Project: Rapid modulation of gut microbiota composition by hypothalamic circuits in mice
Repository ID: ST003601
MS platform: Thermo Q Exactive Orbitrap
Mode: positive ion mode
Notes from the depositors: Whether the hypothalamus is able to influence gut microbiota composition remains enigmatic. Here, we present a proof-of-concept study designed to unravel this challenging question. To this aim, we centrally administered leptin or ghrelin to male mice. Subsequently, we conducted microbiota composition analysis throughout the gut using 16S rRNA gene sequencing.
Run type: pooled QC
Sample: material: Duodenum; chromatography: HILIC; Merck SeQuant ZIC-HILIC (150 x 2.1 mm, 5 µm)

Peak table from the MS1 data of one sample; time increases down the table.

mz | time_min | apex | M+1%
405.2340 | 9.67 | 1.5e5 | -
159.1127 | 9.67 | 1.5e5 | -
123.0854 | 9.67 | 1.1e5 | -
142.1105 | 9.67 | 1.0e5 | -
152.0817 | 9.67 | 9.2e4 | -
256.1751 | 9.67 | 7.9e4 | -
228.1341 | 9.67 | 6.9e4 | -
153.0656 | 9.67 | 6.9e4 | -
377.3238 | 9.67 | 6.7e4 | -
703.3179 | 9.67 | 6.6e4 | -
372.3101 | 9.67 | 5.9e4 | -
406.2946 | 9.67 | 5.2e4 | -
95.0634 | 9.67 | 5.2e4 | -
144.0767 | 9.67 | 4.6e4 | -
233.1494 | 9.73 | 1.1e6 | -
88.0757 | 9.73 | 5.8e5 | -
359.2284 | 9.73 | 5.3e5 | -
272.1602 | 9.73 | 4.6e5 | -
88.0393 | 9.73 | 4.1e5 | -
132.0967 | 9.73 | 3.4e5 | -
613.2817 | 9.73 | 2.9e5 | -
111.0554 | 9.73 | 2.5e5 | -
376.1862 | 9.73 | 2.5e5 | -
472.2762 | 9.73 | 2.0e5 | -
242.1494 | 9.73 | 1.9e5 | -
243.1338 | 9.73 | 1.8e5 | -
488.2497 | 9.73 | 1.6e5 | -
160.1331 | 9.73 | 1.2e5 | -
201.1232 | 9.73 | 1.1e5 | -
490.2863 | 9.73 | 7.8e4 | -
106.0686 | 9.73 | 7.7e4 | -
116.0931 | 9.73 | 7.4e4 | -
409.2438 | 9.73 | 7.2e4 | -
105.0698 | 9.73 | 6.5e4 | -
107.0603 | 9.73 | 5.4e4 | -
178.1226 | 9.73 | 5.4e4 | -
137.1073 | 9.73 | 5.2e4 | -
222.1487 | 9.73 | 5.2e4 | -
181.0721 | 9.73 | 5.0e4 | -
476.3057 | 9.73 | 4.8e4 | -
123.0998 | 9.73 | 4.6e4 | -
521.5117 | 9.73 | 4.5e4 | -
109.0716 | 9.73 | 4.4e4 | -
97.0634 | 9.73 | 3.8e4 | -
76.0757 | 9.78 | 6.6e5 | -
148.0604 | 9.78 | 5.7e5 | -
139.0502 | 9.78 | 4.5e5 | -
197.0008 | 9.78 | 2.3e5 | -
334.1968 | 9.78 | 2.1e5 | -
224.0116 | 9.78 | 1.6e5 | -
121.0396 | 9.78 | 1.2e5 | -
138.9952 | 9.78 | 1.1e5 | -
354.3363 | 9.78 | 1.0e5 | -
83.0686 | 9.78 | 7.7e4 | -
156.0768 | 9.78 | 7.7e4 | -
180.9898 | 9.78 | 7.3e4 | -
88.0506 | 9.78 | 7.2e4 | -
226.0120 | 9.78 | 5.2e4 | -
139.9878 | 9.78 | 5.2e4 | -
294.1445 | 9.83 | 9.2e5 | -
203.1390 | 9.83 | 9.1e5 | -
141.0658 | 9.83 | 7.5e5 | -
245.1606 | 9.83 | 5.4e5 | -
261.1443 | 9.83 | 5.3e5 | -
79.9897 | 9.83 | 4.9e5 | -
116.0818 | 9.83 | 4.6e5 | -
162.1124 | 9.83 | 4.4e5 | -
331.1972 | 9.83 | 3.1e5 | -
343.1971 | 9.83 | 2.2e5 | -
332.1810 | 9.83 | 2.0e5 | -
306.1445 | 9.83 | 2.0e5 | -
198.0971 | 9.83 | 1.9e5 | -
81.0473 | 9.83 | 1.6e5 | -
447.2446 | 9.83 | 1.5e5 | -
292.1320 | 9.83 | 1.5e5 | -
344.2274 | 9.83 | 1.2e5 | -
106.0525 | 9.83 | 1.0e5 | -
181.9882 | 9.83 | 9.3e4 | -
93.0448 | 9.83 | 8.5e4 | -
531.3119 | 9.83 | 8.0e4 | -
141.9582 | 9.83 | 7.1e4 | -
81.0643 | 9.83 | 6.6e4 | -
454.2652 | 9.83 | 6.3e4 | -
158.1175 | 9.89 | 8.5e5 | 13
290.1707 | 9.89 | 4.7e5 | -
121.0647 | 9.89 | 3.4e5 | -
138.1157 | 9.89 | 1.9e5 | -
168.0654 | 9.89 | 1.6e5 | -
132.1424 | 9.89 | 1.1e5 | -
95.0563 | 9.89 | 4.8e4 | -
191.1049 | 9.94 | 5.9e5 | -
152.0705 | 9.94 | 3.5e5 | -
324.1550 | 9.94 | 3.5e5 | -
118.0646 | 9.94 | 2.6e5 | -
212.0951 | 9.94 | 1.0e5 | -
248.1602 | 9.99 | 4.1e5 | -
133.0990 | 9.99 | 1.8e5 | -
94.0621 | 9.99 | 8.6e4 | -
156.0421 | 10.05 | 6.9e5 | -
230.1861 | 10.05 | 6.2e5 | -
231.1449 | 10.05 | 6.1e5 | -
176.1392 | 10.05 | 4.6e5 | -
282.1189 | 10.05 | 2.1e5 | -
258.1922 | 10.05 | 2.0e5 | -
92.0023 | 10.05 | 1.3e5 | -
324.2891 | 10.05 | 7.5e4 | -
110.0203 | 10.10 | 2.8e5 | -
192.1018 | 10.10 | 1.3e5 | -
80.0369 | 10.10 | 8.2e4 | -
97.0397 | 10.10 | 7.0e4 | -
145.1083 | 10.15 | 5.0e5 | -
117.1024 | 10.15 | 3.1e5 | -
177.1345 | 10.20 | 9.2e5 | -
75.0756 | 10.20 | 5.9e5 | -
262.1282 | 10.20 | 3.9e5 | -
143.0814 | 10.20 | 3.9e5 | -
71.0686 | 10.20 | 2.3e5 | -
124.0887 | 10.20 | 2.2e5 | -
126.0549 | 10.20 | 1.8e5 | -
121.0870 | 10.20 | 1.7e5 | -
160.0969 | 10.20 | 1.4e5 | -
128.1071 | 10.20 | 7.6e4 | -
302.1705 | 10.20 | 7.5e4 | -
246.1445 | 10.26 | 2.4e5 | -
196.0967 | 10.26 | 2.3e5 | -
160.1333 | 10.26 | 8.7e4 | -
116.0814 | 10.26 | 6.0e4 | -
115.0866 | 10.31 | 6.1e5 | -
334.1396 | 10.31 | 1.9e5 | -
247.1285 | 10.31 | 1.7e5 | -
81.0477 | 10.31 | 1.4e5 | -
290.1595 | 10.31 | 8.6e4 | -
387.2600 | 10.31 | 7.0e4 | -
146.0923 | 10.31 | 7.0e4 | -
222.1123 | 10.31 | 6.1e4 | -
347.1920 | 10.31 | 6.0e4 | -
114.0621 | 10.31 | 4.8e4 | -
136.0871 | 10.31 | 4.7e4 | -
128.0706 | 10.37 | 8.5e5 | -
176.1134 | 10.37 | 6.4e5 | -
126.0549 | 10.37 | 4.5e5 | -
177.1023 | 10.37 | 2.2e5 | -
105.0677 | 10.37 | 1.8e5 | -
116.1069 | 10.37 | 1.4e5 | -
515.2812 | 10.37 | 1.3e5 | -
160.0757 | 10.37 | 1.2e5 | -
226.1185 | 10.37 | 1.1e5 | -
129.1046 | 10.37 | 1.1e5 | -
142.0862 | 10.37 | 9.4e4 | -
318.1658 | 10.37 | 9.1e4 | -
373.2077 | 10.37 | 7.1e4 | -
68.0496 | 10.37 | 6.2e4 | -
209.0918 | 10.37 | 5.8e4 | -
130.0611 | 10.37 | 5.1e4 | -
169.0971 | 10.37 | 4.8e4 | -
444.2448 | 10.37 | 4.5e4 | -
103.0543 | 10.37 | 4.4e4 | -
172.0967 | 10.37 | 3.6e4 | -
175.1076 | 10.42 | 9.7e5 | -
122.0269 | 10.42 | 3.4e5 | -
320.1810 | 10.42 | 1.4e5 | -
139.0502 | 10.42 | 1.2e5 | -
142.1104 | 10.42 | 8.0e4 | -
331.1970 | 10.42 | 7.1e4 | -
311.0726 | 10.47 | 6.8e5 | -
267.1336 | 10.47 | 6.6e5 | -
127.0503 | 10.47 | 4.6e5 | -
357.2492 | 10.47 | 2.4e5 | -
79.0417 | 10.47 | 2.3e5 | -
106.0863 | 10.47 | 2.2e5 | -
125.0757 | 10.47 | 7.0e4 | -
86.0236 | 10.47 | 5.4e4 | -
81.0648 | 10.47 | 4.9e4 | -
162.1014 | 10.52 | 9.2e5 | -
138.0549 | 10.52 | 5.8e5 | -
219.0797 | 10.52 | 3.2e5 | -
82.0418 | 10.52 | 1.8e5 | -
155.0815 | 10.52 | 7.1e4 | -
208.1191 | 10.52 | 6.5e4 | -
137.0654 | 10.52 | 5.8e4 | -
83.0679 | 10.52 | 5.7e4 | -
122.0600 | 10.52 | 5.2e4 | -
82.0481 | 10.58 | 1.0e6 | -
184.0942 | 10.58 | 9.4e5 | -
103.0390 | 10.58 | 8.8e5 | -
111.0441 | 10.58 | 8.4e5 | -
162.1235 | 10.58 | 8.2e5 | -
62.0603 | 10.58 | 5.5e5 | -
144.0654 | 10.58 | 3.6e5 | -
83.0809 | 10.58 | 2.9e5 | -
113.0710 | 10.58 | 2.1e5 | -
96.0444 | 10.58 | 1.9e5 | -
100.1119 | 10.58 | 1.6e5 | -
82.0526 | 10.58 | 1.4e5 | -
112.0757 | 10.58 | 1.1e5 | -
173.0781 | 10.58 | 1.0e5 | -
616.3298 | 10.58 | 1.0e5 | -
144.0808 | 10.58 | 8.8e4 | -
107.0604 | 10.58 | 6.7e4 | -
153.1021 | 10.58 | 6.5e4 | -
132.1431 | 10.58 | 6.0e4 | -
85.0260 | 10.58 | 5.8e4 | -
138.0663 | 10.58 | 5.5e4 | -
348.1756 | 10.58 | 5.3e4 | -
65.0262 | 10.58 | 3.8e4 | -
219.1337 | 10.63 | 1.1e6 | -
246.1445 | 10.63 | 8.3e5 | -
67.0418 | 10.63 | 6.4e5 | -
303.1660 | 10.63 | 4.0e5 | -
162.1255 | 10.63 | 3.5e5 | -
88.1120 | 10.63 | 3.0e5 | -
120.0557 | 10.63 | 2.5e5 | -
123.9408 | 10.63 | 1.6e5 | -
276.1551 | 10.63 | 1.6e5 | -
310.1760 | 10.63 | 1.5e5 | -
325.1477 | 10.63 | 1.4e5 | -
157.1087 | 10.63 | 1.2e5 | -
108.0575 | 10.63 | 9.9e4 | -
153.0659 | 10.63 | 8.2e4 | -
102.1277 | 10.63 | 7.8e4 | -
131.1203 | 10.63 | 5.3e4 | -
167.0927 | 10.63 | 5.2e4 | -
81.0336 | 10.63 | 4.7e4 | -
96.9218 | 10.63 | 4.5e4 | -
79.0291 | 10.68 | 7.8e5 | -
108.0682 | 10.68 | 6.8e5 | -
94.0526 | 10.68 | 6.4e5 | -
112.0505 | 10.68 | 2.5e5 | -
81.0424 | 10.68 | 1.9e5 | -
176.1281 | 10.68 | 1.5e5 | -
440.3367 | 10.68 | 1.2e5 | -
284.1601 | 10.68 | 1.1e5 | -
222.1487 | 10.68 | 6.7e4 | -
156.1384 | 10.68 | 6.3e4 | -
140.0702 | 10.68 | 3.9e4 | -
63.0636 | 10.74 | 6.6e5 | -
175.1076 | 10.74 | 3.2e5 | -
66.0340 | 10.74 | 3.0e5 | -
243.1827 | 10.74 | 2.6e5 | -
139.9147 | 10.74 | 2.5e5 | -
354.3364 | 10.74 | 1.1e5 | -
146.1652 | 10.79 | 4.1e5 | -
156.0422 | 10.79 | 1.9e5 | -
79.9712 | 10.79 | 1.6e5 | -
202.0664 | 10.79 | 1.3e5 | -
310.3101 | 10.79 | 4.0e4 | -
269.1072 | 10.79 | 3.7e4 | -
79.9875 | 10.84 | 1.0e6 | -
79.9868 | 10.84 | 8.5e5 | -
79.9865 | 10.84 | 2.7e5 | -
106.9506 | 10.84 | 1.2e5 | -
109.0716 | 10.84 | 4.9e4 | -
158.0965 | 10.84 | 4.5e4 | -
374.8082 | 10.89 | 1.2e6 | -
458.7697 | 10.89 | 6.1e5 | -
376.8062 | 10.89 | 3.9e5 | -
70.0653 | 10.89 | 2.8e5 | -
189.0173 | 10.89 | 1.4e5 | -
112.8957 | 10.89 | 1.3e5 | -
233.0784 | 10.89 | 1.1e5 | -
267.1104 | 10.89 | 1.0e5 | -
277.1047 | 10.89 | 8.0e4 | -
166.0805 | 10.89 | 8.0e4 | -
82.9849 | 10.89 | 7.1e4 | -
159.1129 | 10.89 | 6.5e4 | -
365.1571 | 10.89 | 4.6e4 | -
179.1177 | 10.89 | 3.5e4 | -
121.0649 | 10.95 | 4.2e5 | -
157.0972 | 10.95 | 4.1e5 | -
103.0866 | 10.95 | 3.8e5 | -
310.1758 | 10.95 | 3.7e5 | -
150.0761 | 10.95 | 2.9e5 | -
180.0867 | 10.95 | 2.2e5 | -
121.0162 | 10.95 | 1.5e5 | -
83.0654 | 10.95 | 1.3e5 | -
130.1227 | 10.95 | 7.6e4 | -
192.1018 | 10.95 | 7.5e4 | -
165.1022 | 10.95 | 6.5e4 | -
87.0998 | 10.95 | 5.8e4 | -
97.0635 | 10.95 | 5.8e4 | -
139.0947 | 10.95 | 5.7e4 | -
133.1077 | 10.95 | 5.6e4 | -
173.1283 | 10.95 | 5.5e4 | -
166.0973 | 10.95 | 4.9e4 | -
185.9598 | 11.00 | 3.6e5 | -
148.0039 | 11.00 | 3.4e5 | -
141.0659 | 11.00 | 1.9e5 | -
152.0221 | 11.05 | 6.2e5 | -
198.0873 | 11.05 | 8.7e4 | -
300.2893 | 11.05 | 4.4e4 | -
135.0916 | 11.05 | 3.9e4 | -
110.0201 | 11.05 | 2.7e4 | -
72.0809 | 11.11 | 5.1e5 | -
162.0761 | 11.11 | 4.5e5 | -
245.1858 | 11.11 | 2.8e5 | -
215.1390 | 11.11 | 2.1e5 | -
147.1128 | 11.11 | 1.7e5 | -
347.1923 | 11.11 | 1.5e5 | -
157.1084 | 11.11 | 1.0e5 | -
151.0865 | 11.11 | 4.4e4 | -
181.0972 | 11.11 | 3.8e4 | -
172.1330 | 11.11 | 3.2e4 | -
82.0481 | 11.16 | 9.5e5 | -
148.0968 | 11.16 | 7.7e5 | -
117.0658 | 11.16 | 6.9e5 | -
213.1233 | 11.16 | 5.7e5 | -
333.1767 | 11.16 | 1.5e5 | -
107.0654 | 11.16 | 1.1e5 | -
758.5685 | 11.16 | 1.0e5 | -
83.0723 | 11.16 | 2.9e4 | -
217.1545 | 11.21 | 1.1e6 | -
131.0816 | 11.21 | 1.0e6 | -
102.0550 | 11.21 | 8.2e5 | -
91.0520 | 11.21 | 7.3e5 | -
90.0588 | 11.21 | 5.8e5 | -
90.0318 | 11.21 | 5.6e5 | -
90.0780 | 11.21 | 5.3e5 | -
172.0307 | 11.21 | 2.4e5 | -
90.0500 | 11.21 | 2.3e5 | -
93.0587 | 11.21 | 1.0e5 | -
97.0761 | 11.21 | 8.8e4 | -
145.0971 | 11.21 | 8.3e4 | -
96.0574 | 11.21 | 7.5e4 | -
92.0024 | 11.21 | 7.1e4 | -
81.0251 | 11.21 | 7.0e4 | -
130.0611 | 11.21 | 4.6e4 | -
241.1544 | 11.27 | 1.1e6 | 15
285.1277 | 11.27 | 8.7e5 | -
72.0552 | 11.27 | 5.9e5 | -
83.0579 | 11.27 | 5.4e5 | -
115.0502 | 11.27 | 2.1e5 | -
195.1228 | 11.27 | 1.6e5 | -
124.0726 | 11.27 | 1.2e5 | -
90.0612 | 11.27 | 9.2e4 | -
90.0477 | 11.27 | 8.7e4 | -
92.0368 | 11.27 | 7.5e4 | -
432.2798 | 11.27 | 6.4e4 | -
390.2997 | 11.27 | 6.1e4 | -
95.0562 | 11.27 | 6.1e4 | -
78.0672 | 11.27 | 5.4e4 | -
303.1661 | 11.27 | 5.3e4 | -
138.0912 | 11.32 | 1.1e6 | -
111.0440 | 11.32 | 1.0e6 | -
132.0850 | 11.32 | 8.7e5 | -
122.0964 | 11.32 | 8.5e5 | -
121.0646 | 11.32 | 6.6e5 | -
126.0549 | 11.32 | 4.7e5 | -
76.0757 | 11.32 | 3.4e5 | -
60.0447 | 11.32 | 3.4e5 | -
61.0287 | 11.32 | 3.2e5 | -
175.1073 | 11.32 | 3.0e5 | -
111.0917 | 11.32 | 2.4e5 | -
177.1021 | 11.32 | 2.2e5 | -
245.1352 | 11.32 | 2.2e5 | -
127.0865 | 11.32 | 1.8e5 | -
98.0600 | 11.32 | 1.8e5 | -
96.0444 | 11.32 | 1.7e5 | -
89.0709 | 11.32 | 1.6e5 | -
106.0685 | 11.32 | 1.6e5 | -
141.1022 | 11.32 | 1.6e5 | -
152.0818 | 11.32 | 1.4e5 | -
160.0968 | 11.32 | 1.4e5 | -
180.1018 | 11.32 | 1.3e5 | -
87.0553 | 11.32 | 1.2e5 | -
147.0845 | 11.32 | 1.2e5 | -
160.0756 | 11.32 | 1.2e5 | -
344.2274 | 11.32 | 1.1e5 | -
192.0766 | 11.32 | 1.1e5 | -
114.0551 | 11.32 | 1.1e5 | -
161.1073 | 11.32 | 9.6e4 | -
112.0757 | 11.32 | 9.0e4 | -
158.1176 | 11.32 | 8.6e4 | -
228.1957 | 11.32 | 7.7e4 | -
189.1021 | 11.32 | 5.6e4 | -
144.1018 | 11.37 | 8.9e5 | -
189.1233 | 11.37 | 6.6e5 | -
67.0418 | 11.37 | 5.7e5 | 7
60.0811 | 11.37 | 2.7e5 | -
407.2284 | 11.37 | 1.1e5 | -
190.1074 | 11.37 | 8.5e4 | -
81.0643 | 11.37 | 7.9e4 | -
222.1124 | 11.37 | 3.9e4 | -
156.9637 | 11.43 | 2.6e5 | -
107.9668 | 11.43 | 1.9e5 | -
122.0634 | 11.48 | 3.1e5 | -
112.0229 | 11.48 | 2.4e5 | -
124.0588 | 11.48 | 5.7e4 | -
126.0914 | 11.48 | 3.8e4 | -
230.2112 | 11.48 | 3.2e4 | -
173.0921 | 11.53 | 7.3e5 | -
182.9851 | 11.53 | 6.0e5 | -
243.1828 | 11.53 | 3.9e5 | 19
84.0442 | 11.53 | 3.6e5 | -
114.0704 | 11.53 | 2.6e5 | 15
83.0398 | 11.53 | 2.3e5 | -
171.0763 | 11.53 | 2.3e5 | -
227.1250 | 11.53 | 1.8e5 | -
188.1281 | 11.53 | 1.8e5 | -
485.3580 | 11.53 | 1.3e5 | -
120.1019 | 11.53 | 1.1e5 | -
